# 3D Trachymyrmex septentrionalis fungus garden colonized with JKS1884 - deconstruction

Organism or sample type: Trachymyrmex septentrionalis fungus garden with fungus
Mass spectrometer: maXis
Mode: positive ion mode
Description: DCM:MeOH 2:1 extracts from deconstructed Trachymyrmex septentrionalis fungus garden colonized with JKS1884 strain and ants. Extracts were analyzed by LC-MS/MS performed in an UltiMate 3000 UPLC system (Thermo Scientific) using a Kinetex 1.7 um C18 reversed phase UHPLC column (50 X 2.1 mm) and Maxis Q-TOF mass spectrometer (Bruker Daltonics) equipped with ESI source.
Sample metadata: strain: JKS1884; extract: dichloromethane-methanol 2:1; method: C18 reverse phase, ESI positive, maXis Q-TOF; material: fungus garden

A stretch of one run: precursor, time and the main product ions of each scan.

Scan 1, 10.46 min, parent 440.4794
95.0894 : 6
125.1341 : 7
198.2256 : 5
240.2770 : 6
268.2634 : 8
272.2907 : 7
282.3140 : 100
283.3167 : 23
284.2862 : 8
286.3084 : 24
300.3205 : 15
301.3367 : 11
312.3506 : 6
314.3477 : 5
321.3094 : 6
322.3705 : 5
323.3289 : 65
324.3322 : 10
328.2586 : 5
338.3772 : 5
352.3584 : 22
352.3960 : 13
353.3567 : 12
353.3943 : 12
354.3683 : 10
384.4191 : 10
422.4639 : 5
438.5021 : 32

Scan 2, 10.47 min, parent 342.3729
128.1445 : 3
142.1584 : 3
170.1940 : 3
184.2092 : 3
198.2229 : 3
212.2351 : 6
226.2530 : 4
240.2720 : 10
254.2829 : 100
255.2883 : 14
256.2993 : 6
257.3082 : 4
272.2927 : 54
273.3000 : 10
282.3133 : 17
296.3303 : 2
298.3521 : 4
310.3476 : 15
340.3934 : 18
342.3708 : 11

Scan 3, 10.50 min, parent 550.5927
125.1341 : 2
137.1312 : 2
159.1632 : 2
185.2072 : 2
251.0376 : 3
257.2989 : 3
263.1557 : 2
267.2659 : 30
268.2716 : 13
268.2983 : 4
272.2890 : 8
282.3138 : 3
284.3267 : 6
285.3375 : 2
296.3271 : 7
298.3063 : 2
300.3341 : 6
319.1902 : 2
338.3706 : 6
340.3957 : 2
356.3853 : 22
357.3813 : 5
358.3931 : 2
534.5742 : 3
547.4913 : 2
548.5383 : 2
548.6156 : 8
550.5957 : 100

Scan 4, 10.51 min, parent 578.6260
174.1814 : 3
217.2503 : 3
226.2508 : 3
257.2953 : 3
267.2314 : 2
268.3015 : 4
270.3145 : 3
272.2924 : 3
282.3138 : 4
286.2960 : 3
295.3160 : 3
300.3234 : 32
301.3275 : 5
302.3296 : 3
310.3024 : 4
323.3481 : 2
324.3611 : 5
340.3815 : 4
352.3910 : 4
353.3951 : 3
356.3743 : 4
539.4217 : 6
555.4488 : 3
575.4152 : 4
575.5239 : 3
575.6252 : 2
576.6498 : 5
578.6248 : 100

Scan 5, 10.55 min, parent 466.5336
197.0800 : 4
199.1933 : 5
203.2255 : 4
211.2055 : 6
214.2510 : 11
237.1182 : 5
240.2626 : 4
242.2914 : 4
268.2677 : 5
296.2911 : 14
297.2984 : 4
299.0606 : 5
406.2954 : 5
459.8580 : 5
466.5357 : 100

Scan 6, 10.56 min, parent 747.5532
307.1665 : 7
333.1999 : 11
335.2229 : 7
337.2325 : 6
367.1938 : 7
378.3254 : 4
433.3050 : 100
434.3102 : 47
435.3206 : 9
449.2970 : 4
492.3182 : 32
493.3251 : 15
505.3306 : 21
506.3263 : 11
507.3259 : 5
510.3282 : 4
519.3445 : 4
524.3194 : 8
525.3085 : 4
533.3605 : 5
576.4036 : 7
577.4155 : 4
605.4138 : 5
617.4167 : 6
729.5485 : 9
744.5241 : 13
745.5323 : 4
747.5529 : 32

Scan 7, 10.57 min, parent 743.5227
239.1435 : 3
315.1900 : 3
317.2165 : 3
333.1609 : 5
333.2030 : 41
334.2040 : 8
335.2106 : 3
377.3183 : 6
378.3282 : 3
389.2405 : 3
433.3056 : 100
434.3087 : 15
435.3085 : 3
449.2515 : 4
459.1880 : 3
475.3909 : 3
492.3226 : 16
505.3210 : 10
506.3357 : 4
524.3013 : 5
575.4063 : 7
576.4027 : 4
617.4353 : 4
658.4579 : 4
729.5372 : 3
739.6002 : 4
740.6487 : 4
743.5210 : 23

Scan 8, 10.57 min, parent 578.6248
97.0944 : 3
173.1335 : 3
177.0550 : 3
221.1265 : 3
240.2422 : 3
243.1390 : 3
256.3195 : 3
268.2715 : 4
270.3212 : 6
272.2963 : 3
282.2747 : 4
282.3068 : 4
295.3063 : 5
296.3151 : 4
300.3259 : 41
301.3314 : 6
302.3109 : 2
326.3371 : 3
326.3773 : 4
338.3739 : 5
354.3655 : 3
535.4081 : 3
539.4215 : 3
575.5691 : 3
576.3884 : 3
576.4249 : 3
576.6332 : 9
578.6302 : 100

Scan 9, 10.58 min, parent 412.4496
128.1485 : 4
189.1694 : 4
209.0832 : 4
240.2706 : 4
254.2895 : 4
282.3164 : 36
283.2841 : 4
283.3192 : 10
284.3286 : 50
285.3312 : 11
286.3098 : 6
296.3339 : 4
300.3264 : 69
310.3618 : 5
338.3781 : 32
339.3799 : 15
340.3925 : 28
341.4008 : 11
352.4013 : 6
356.1097 : 5
356.3861 : 100
357.3920 : 29
396.4016 : 4
410.4684 : 63
412.4532 : 11

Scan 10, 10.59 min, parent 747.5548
207.0965 : 3
307.1624 : 4
319.2220 : 5
333.2051 : 6
337.2358 : 7
367.1830 : 4
433.3058 : 100
434.3126 : 44
435.3130 : 12
449.3022 : 5
451.3178 : 5
492.3200 : 40
493.3241 : 9
494.3239 : 3
505.3282 : 18
506.3320 : 7
519.3350 : 6
524.3185 : 5
533.3576 : 6
576.4120 : 4
605.4163 : 4
617.4142 : 32
618.4243 : 14
619.4137 : 4
620.4127 : 3
743.5307 : 5
744.5529 : 3
747.5522 : 21

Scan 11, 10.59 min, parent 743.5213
159.1154 : 4
161.1213 : 4
197.1313 : 3
207.1028 : 5
333.2021 : 29
334.2077 : 6
367.1909 : 6
377.3172 : 13
378.3135 : 7
431.3202 : 3
433.3099 : 100
434.3082 : 18
435.3115 : 3
449.3155 : 3
463.2148 : 4
492.3276 : 12
505.3266 : 8
510.3377 : 4
519.3442 : 3
524.3068 : 6
533.3543 : 4
575.4283 : 3
599.4103 : 4
617.4168 : 24
657.4297 : 3
725.5352 : 3
739.6230 : 8
743.5268 : 17

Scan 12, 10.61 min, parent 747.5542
207.0996 : 12
261.1095 : 2
307.1669 : 3
319.2249 : 4
367.1816 : 3
433.3071 : 100
434.3102 : 35
435.3116 : 5
451.3067 : 3
492.3197 : 6
493.3324 : 3
505.3296 : 6
506.3324 : 3
519.3443 : 4
599.4055 : 4
600.4222 : 2
617.4157 : 66
618.4211 : 23
619.4235 : 5
729.5266 : 3
747.5503 : 16

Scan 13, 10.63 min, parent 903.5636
459.2163 : 5
460.2239 : 22
461.2303 : 10
492.2514 : 23
493.2577 : 7
505.2226 : 12
515.2432 : 6
519.2377 : 31
520.2453 : 100
521.2502 : 27
522.2478 : 7
533.2562 : 6
547.2672 : 7
548.2776 : 16
549.2764 : 7
575.2635 : 16
593.2729 : 14
594.2787 : 6
606.2822 : 80
607.2878 : 30
608.2873 : 7
635.2853 : 14
636.2874 : 7
703.3502 : 6
885.5546 : 14
886.5582 : 23
887.5673 : 11
903.5649 : 95

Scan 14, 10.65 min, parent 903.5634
460.2234 : 22
461.2317 : 9
492.2499 : 25
493.2575 : 9
505.2219 : 12
515.2412 : 8
519.2361 : 31
520.2450 : 100
521.2496 : 37
522.2531 : 6
533.2556 : 6
547.2704 : 7
548.2776 : 15
549.2820 : 6
575.2654 : 15
576.2668 : 6
593.2762 : 11
594.2759 : 6
606.2816 : 96
607.2849 : 34
608.2930 : 6
635.2849 : 11
636.2929 : 6
703.3523 : 6
885.5522 : 9
886.5587 : 21
887.5649 : 11
903.5626 : 94

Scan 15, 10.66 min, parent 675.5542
165.1339 : 2
236.1564 : 2
259.0646 : 2
310.3107 : 1
312.3517 : 1
315.2328 : 1
327.2981 : 1
338.3802 : 4
408.2716 : 1
489.4368 : 2
517.3060 : 2
575.4047 : 1
575.5032 : 1
673.5262 : 3
675.5531 : 100

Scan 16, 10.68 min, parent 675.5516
101.0658 : 2
110.0232 : 3
123.1202 : 3
133.0990 : 3
133.9813 : 2
175.1468 : 2
187.1508 : 3
195.1019 : 2
220.0930 : 2
248.1536 : 2
277.1354 : 2
314.3050 : 2
423.2774 : 2
454.0544 : 2
467.1762 : 2
554.9004 : 2
673.5140 : 2
673.5881 : 2
675.5529 : 100

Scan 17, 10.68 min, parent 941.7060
195.0683 : 15
317.2066 : 14
335.2146 : 29
449.2811 : 13
461.3655 : 14
541.3911 : 45
629.4652 : 29
630.4762 : 16
684.5000 : 16
701.4964 : 50
702.5063 : 18
713.4927 : 21
741.6094 : 16
753.5214 : 16
753.5558 : 13
765.5268 : 68
766.5338 : 37
781.5217 : 14
825.6260 : 14
835.6100 : 49
836.6205 : 17
837.6176 : 20
853.6193 : 100
854.6165 : 67
855.6205 : 28
923.6780 : 17
924.7092 : 14
941.7118 : 27

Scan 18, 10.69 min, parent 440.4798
112.0976 : 9
114.0939 : 6
128.1033 : 6
128.1432 : 9
256.3015 : 8
282.3160 : 100
283.3146 : 15
284.3323 : 32
285.3293 : 9
286.3081 : 13
287.3126 : 12
288.3118 : 6
300.3227 : 40
301.3191 : 13
310.3310 : 6
328.3618 : 34
338.3744 : 7
339.3852 : 15
352.3473 : 7
352.3931 : 10
356.3886 : 16
384.4085 : 9
438.4402 : 11
438.4962 : 33

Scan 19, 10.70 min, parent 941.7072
317.2092 : 18
335.2165 : 53
377.2610 : 17
447.3440 : 15
449.2869 : 16
461.3631 : 25
519.3599 : 16
541.3869 : 17
611.4567 : 19
629.4727 : 28
683.4850 : 14
701.4956 : 46
702.4971 : 15
713.5016 : 15
740.5994 : 22
741.5406 : 22
765.5255 : 41
766.5252 : 18
767.5331 : 16
835.6081 : 45
836.6052 : 31
837.6293 : 16
853.5576 : 14
853.6223 : 100
854.6241 : 52
905.6906 : 16
923.6746 : 24
941.7145 : 28

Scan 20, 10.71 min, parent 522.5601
97.1046 : 3
109.0995 : 2
170.1969 : 3
198.0222 : 2
212.2448 : 3
239.2413 : 4
252.2325 : 3
268.2984 : 4
270.2765 : 4
272.2915 : 3
282.3094 : 5
284.3302 : 11
296.3265 : 9
297.3420 : 4
298.3054 : 3
300.3243 : 10
323.3339 : 3
328.3549 : 15
329.3689 : 4
338.3808 : 4
352.3188 : 3
354.3702 : 5
356.3491 : 4
356.3869 : 9
357.3864 : 5
370.3668 : 7
520.5779 : 11
522.5640 : 100

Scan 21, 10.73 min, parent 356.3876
160.1526 : 3
198.2174 : 3
226.2515 : 5
244.2576 : 9
251.2156 : 3
284.1066 : 3
284.3304 : 3
294.3297 : 3
338.3616 : 3
338.3895 : 4
354.4066 : 100
356.3915 : 9

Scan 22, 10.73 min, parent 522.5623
214.2092 : 3
239.2326 : 3
267.2611 : 8
268.2977 : 11
270.3148 : 7
282.3167 : 7
285.3359 : 3
286.3088 : 4
296.3310 : 8
298.3096 : 5
300.3276 : 5
310.3569 : 3
313.3637 : 5
323.3303 : 6
328.3520 : 9
334.3460 : 3
336.3517 : 4
338.3696 : 4
352.3527 : 6
354.3673 : 4
356.3830 : 3
357.3900 : 3
370.3691 : 8
370.4117 : 5
506.5578 : 4
507.5784 : 3
520.5814 : 11
522.5641 : 100

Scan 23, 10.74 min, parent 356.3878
142.1595 : 3
198.0976 : 3
226.2560 : 5
228.2718 : 3
244.2644 : 11
245.2632 : 4
269.3077 : 3
270.3229 : 3
279.2285 : 3
354.4089 : 100
356.3908 : 8

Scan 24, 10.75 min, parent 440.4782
109.1084 : 7
112.1157 : 6
226.2508 : 6
255.2901 : 6
270.2972 : 7
272.2994 : 5
282.3228 : 33
283.3141 : 25
284.3326 : 16
286.3110 : 12
296.3282 : 8
300.3259 : 100
301.2835 : 7
301.3237 : 11
312.3728 : 6
328.3582 : 30
336.3623 : 15
337.2440 : 6
338.3753 : 16
339.3789 : 18
340.3919 : 6
350.3688 : 5
352.3940 : 19
354.3747 : 11
356.3884 : 9
384.4103 : 7
438.5040 : 47
440.4762 : 9

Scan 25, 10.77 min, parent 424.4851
97.1090 : 1
144.1734 : 1
156.1445 : 1
172.1855 : 1
172.2163 : 1
173.2144 : 1
180.9897 : 1
198.2176 : 1
221.0792 : 1
221.1128 : 1
228.1111 : 1
254.2824 : 4
255.2852 : 2
256.2960 : 5
257.3062 : 1
272.2690 : 2
272.3005 : 3
282.3096 : 2
284.3263 : 3
293.2547 : 1
300.3244 : 16
301.3265 : 2
312.3562 : 1
338.3893 : 2
353.3929 : 1
354.3688 : 2
422.4655 : 2
424.4869 : 100

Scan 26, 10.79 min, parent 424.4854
172.2132 : 3
181.0909 : 2
184.2075 : 1
200.2357 : 4
201.2344 : 2
226.2592 : 2
254.2852 : 11
256.2969 : 6
257.3040 : 3
272.2934 : 5
282.3163 : 3
284.3313 : 7
296.3237 : 2
300.3241 : 14
301.3300 : 6
336.3598 : 2
338.3752 : 5
339.3862 : 2
377.1916 : 2
422.4207 : 2
422.4692 : 4
424.4858 : 100

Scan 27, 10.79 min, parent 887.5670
139.1491 : 3
235.1277 : 3
254.0669 : 3
317.2088 : 4
335.2120 : 5
364.1418 : 3
436.2844 : 4
459.2260 : 3
461.3668 : 7
505.2439 : 3
533.2468 : 5
541.3502 : 3
551.5083 : 4
572.3437 : 3
573.4774 : 4
574.4897 : 3
575.4321 : 3
591.2440 : 3
593.2612 : 4
673.5504 : 3
797.6322 : 19
798.6294 : 9
799.6353 : 4
827.5634 : 6
829.5601 : 3
867.7118 : 4
885.7123 : 12
887.5688 : 100

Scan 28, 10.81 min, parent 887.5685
95.0893 : 2
239.2320 : 2
317.2142 : 2
325.1335 : 1
377.2648 : 2
449.2894 : 1
450.2768 : 2
461.3581 : 4
515.2377 : 3
542.3719 : 2
551.5038 : 2
573.4946 : 4
575.2645 : 3
593.2682 : 3
594.2953 : 2
611.4686 : 2
629.4903 : 2
645.5075 : 2
646.5057 : 2
797.6404 : 10
798.6381 : 3
799.6343 : 2
827.5458 : 6
828.5571 : 3
867.7155 : 3
868.7018 : 3
885.7239 : 4
887.5693 : 100

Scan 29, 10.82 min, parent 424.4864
172.2071 : 10
198.2270 : 3
200.2337 : 3
226.2479 : 2
254.2865 : 9
256.3112 : 3
272.2945 : 9
280.2180 : 2
282.3179 : 7
283.3269 : 3
294.3077 : 2
300.3239 : 16
301.3317 : 5
336.3447 : 2
356.3857 : 2
422.4798 : 3
424.4885 : 100

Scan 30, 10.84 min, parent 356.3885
128.1428 : 4
143.9978 : 4
148.1196 : 4
160.1763 : 6
171.1902 : 4
184.2059 : 3
219.1376 : 4
254.2828 : 5
257.3045 : 4
265.0969 : 4
268.2987 : 6
272.2932 : 4
273.2831 : 4
282.3072 : 6
286.3153 : 6
296.3342 : 6
298.2994 : 4
300.3231 : 4
310.3475 : 52
311.3491 : 10
338.3853 : 4
354.3478 : 7
354.4080 : 100
356.3900 : 8
